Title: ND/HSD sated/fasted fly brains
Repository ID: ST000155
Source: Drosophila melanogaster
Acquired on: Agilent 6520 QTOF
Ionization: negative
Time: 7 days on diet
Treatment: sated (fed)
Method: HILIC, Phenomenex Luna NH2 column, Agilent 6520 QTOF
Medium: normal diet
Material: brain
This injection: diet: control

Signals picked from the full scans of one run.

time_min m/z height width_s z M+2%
31.72 287.911 7.7e2 18 - -
31.72 176.931 6.7e2 10 - -
31.77 285.100 1.4e3 35 - -
31.80 517.852 8.8e2 22 - -
31.80 356.997 7.3e2 15 - -
31.83 477.840 7.6e2 73 - -
31.83 235.185 6.7e2 14 - -
31.85 199.167 7.0e2 11 - -
31.85 195.035 6.7e2 22 - -
31.87 270.882 1.6e3 92 - -
31.87 354.856 6.9e2 37 - -
31.88 312.983 7.2e2 15 - -
31.90 312.908 1.3e3 15 - -
31.90 59.015 1.2e3 7 - -
31.90 212.911 8.5e2 11 - -
31.90 413.873 7.6e2 15 - -
31.92 288.912 1.3e3 9 - -
31.92 253.020 9.4e2 70 - -
31.95 208.070 1.6e3 77 - -
31.97 132.936 1.9e3 68 - -
31.97 214.914 1.0e3 34 - -
31.98 435.083 1.4e3 17 - -
31.98 120.039 7.4e2 44 - -
31.98 416.868 6.9e2 15 - -
32.00 517.846 9.9e2 29 - -
32.02 210.927 2.1e3 14 - -
32.02 473.847 1.8e3 22 - -
32.02 318.889 1.0e3 6 - -
32.02 380.907 8.8e2 23 - -
32.02 177.041 8.6e2 49 - -
32.02 233.047 8.6e2 17 - -
32.08 171.138 9.4e2 33 - -
32.12 293.890 1.0e3 8 - -
32.22 253.021 7.6e2 17 - -
32.25 1015.983 1.0e3 35 - -
32.28 395.870 1.9e3 7 - -
32.28 430.833 7.7e2 67 - -
32.35 233.048 8.3e2 15 - -
32.37 517.853 9.0e2 21 - -
32.38 997.013 1.2e3 107 - -
